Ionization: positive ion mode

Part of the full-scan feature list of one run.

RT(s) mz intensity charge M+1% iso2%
842 182.960 4.8e1 - - -
842 245.878 2.2e1 - - -
842 112.515 3.8e1 - - -
843 145.956 3.3e1 - - -
843 663.438 1.3e1 - - -
843 140.993 4.4e1 - - -
843 485.102 2.5e1 - - -
844 632.603 1.3e1 - - -
844 141.959 3.6e1 - - -
845 143.960 6.0e1 - - -
845 157.080 2.4e1 - - -
845 487.347 1.7e1 - - -
845 486.094 1.2e1 - - -
846 526.534 1.3e1 - - -
846 124.960 1.2e1 - - -
846 141.954 2.0e1 - - -
846 619.430 1.4e1 - - -
846 156.985 1.3e1 - - -
847 464.414 1.2e1 - - -
847 552.540 1.4e1 - - -
848 592.582 1.4e1 - - -
848 115.959 2.1e1 - - -
848 606.578 1.4e1 - - -
848 566.553 1.3e1 - - -
849 182.963 4.2e1 - - -
849 580.556 1.5e1 - - -
849 440.413 1.5e1 - - -
849 536.511 1.3e1 - - -
849 564.526 1.3e1 - - -
849 137.963 1.3e1 - - -
849 125.967 1.1e1 - - -
850 574.516 1.7e1 - - -
850 241.882 2.1e1 - - -
850 178.993 1.2e1 - - -
851 243.884 5.0e1 - - -
851 117.960 1.6e1 - - -
851 524.501 1.1e1 - - -
851 505.251 4.1e1 - - -
851 157.083 2.6e1 - - -
851 143.063 1.2e1 - - -
852 110.017 2.1e1 - - -
852 184.981 7.1e1 - - -
852 592.575 1.3e1 - - -
852 648.630 1.2e1 - - -
853 279.226 3.0e1 - - -
853 241.881 1.9e1 - - -
853 575.414 1.9e1 - - -
853 578.553 1.5e1 1 40 -
854 186.972 4.2e1 - - -
854 506.243 1.8e1 - - -
854 524.511 1.8e1 - - -
854 270.090 1.8e1 - - -
855 447.239 5.9e1 - - -
855 560.516 1.5e1 - - -
855 138.966 1.4e1 - - -
855 145.951 2.8e1 - - -
855 245.882 2.5e1 - - -
855 630.585 1.2e1 - - -
856 454.425 1.5e1 - - -
856 505.247 6.4e1 - - -
856 113.959 1.4e1 - - -
856 518.450 1.2e1 - - -
857 399.306 1.9e1 - - -
857 636.629 1.5e1 - - -
857 355.275 1.3e1 - - -
858 576.533 1.7e1 - - -
858 144.983 1.7e1 - - -
858 558.478 1.2e1 - - -
858 115.961 3.0e1 - - -
858 449.350 1.6e1 - - -
858 224.988 1.3e1 - - -
859 594.584 2.1e1 - - -
859 526.420 1.3e1 - - -
860 454.444 2.2e1 - - -
860 271.090 1.2e1 - - -
860 186.976 3.9e1 - - -
860 487.348 2.3e1 - - -
860 508.477 1.7e1 - - -
860 270.090 1.5e1 - - -
861 494.455 1.8e1 - - -
861 492.452 1.8e1 - - -
861 143.957 6.6e1 - - -
861 184.984 6.5e1 - - -
861 243.879 5.3e1 - - -
861 550.503 1.8e1 - - -
861 646.622 1.3e1 - - -
862 311.248 2.8e1 - - -
862 443.321 2.3e1 - - -
862 113.961 1.6e1 - - -
862 438.390 1.3e1 - - -
862 636.612 1.2e1 - - -
862 101.962 1.2e1 - - -
862 505.242 6.7e1 - - -
862 630.577 1.7e1 - - -
862 650.634 1.4e1 - - -
863 140.992 5.2e1 - - -
863 144.977 1.8e1 - - -
863 141.981 4.4e1 - - -
863 508.472 2.1e1 - - -
863 154.967 1.3e1 - - -
864 578.568 2.2e1 - - -
864 574.505 1.5e1 - - -
864 512.503 1.4e1 - - -
864 536.506 1.8e1 - - -
865 101.069 2.6e1 - - -
865 492.444 2.5e1 - - -
865 182.961 5.2e1 - - -
865 243.887 4.1e1 - - -
865 539.186 2.8e1 - - -
865 270.089 2.3e1 - - -
865 241.885 2.0e1 - - -
866 506.465 2.1e1 - - -
866 618.573 1.7e1 - - -
866 603.552 1.2e1 - - -
866 575.412 1.2e1 - - -
866 145.954 2.8e1 - - -
866 245.875 2.2e1 - - -
866 564.541 2.1e1 - - -
867 554.549 3.4e1 - - -
867 311.253 2.7e1 - - -
867 480.446 2.3e1 - - -
867 494.463 2.2e1 - - -
867 650.656 1.6e1 - - -
867 284.901 1.6e1 - - -
867 311.258 3.2e1 - - -
867 399.302 2.6e1 - - -
867 478.429 2.1e1 - - -
867 466.439 1.9e1 - - -
867 644.594 1.8e1 - - -
867 662.629 1.2e1 - - -
867 602.560 1.2e1 - - -
868 592.570 2.6e1 - - -
868 620.602 2.1e1 - - -
868 137.960 1.5e1 - - -
868 505.247 6.9e1 - - -
868 143.959 6.4e1 - - -
868 531.367 1.4e1 - - -
869 646.621 1.6e1 - - -
869 506.244 2.0e1 - - -
869 543.191 1.9e1 - - -
869 452.416 1.8e1 - - -
869 632.605 1.7e1 - - -
869 367.180 1.5e1 - - -
870 141.980 4.7e1 - - -
870 113.016 2.4e1 - - -
870 241.878 2.0e1 - - -
870 540.539 1.9e1 - - -
870 440.418 1.8e1 - - -
870 101.507 1.4e1 - - -
870 600.540 1.4e1 - - -
870 113.959 1.2e1 - - -
870 428.422 1.1e1 - - -
871 566.561 2.3e1 - - -
871 184.982 7.5e1 - - -
871 311.248 2.3e1 - - -
871 270.094 1.7e1 - - -
871 619.593 1.3e1 - - -
872 447.245 7.2e1 - - -
872 492.440 2.6e1 - - -
872 466.428 2.6e1 1 43 -
872 186.977 4.1e1 - - -
872 592.557 2.8e1 - - -
872 610.613 1.6e1 - - -
872 442.434 1.4e1 - - -
873 223.984 3.3e1 - - -
873 482.462 3.0e1 - - -
873 496.482 2.1e1 - - -
873 532.473 2.0e1 - - -
873 566.547 2.7e1 - - -
873 506.453 2.6e1 - - -
873 533.478 1.3e1 - - -
873 665.662 1.2e1 - - -
874 536.514 2.3e1 - - -
874 590.551 2.1e1 - - -
874 466.259 2.3e1 - - -
874 101.007 1.3e1 - - -
875 507.262 6.0e1 - - -
875 101.067 3.1e1 - - -
875 562.526 2.8e1 - - -
875 271.093 1.3e1 - - -
875 547.496 1.3e1 - - -
875 511.487 1.2e1 - - -
876 448.255 2.1e1 - - -
876 543.188 1.9e1 - - -
876 530.468 1.5e1 - - -
876 495.468 1.4e1 - - -
876 540.529 2.7e1 - - -
876 101.504 1.5e1 - - -
877 256.259 5.3e1 - - -
877 541.181 3.3e1 - - -
877 608.600 2.4e1 - - -
877 464.426 1.4e1 - - -
877 478.434 2.2e1 - - -
877 595.579 1.2e1 - - -
878 522.490 2.4e1 - - -
878 483.467 1.3e1 - - -
878 561.515 1.3e1 - - -
878 447.239 6.5e1 - - -
878 546.494 2.1e1 - - -
878 610.624 1.6e1 - - -
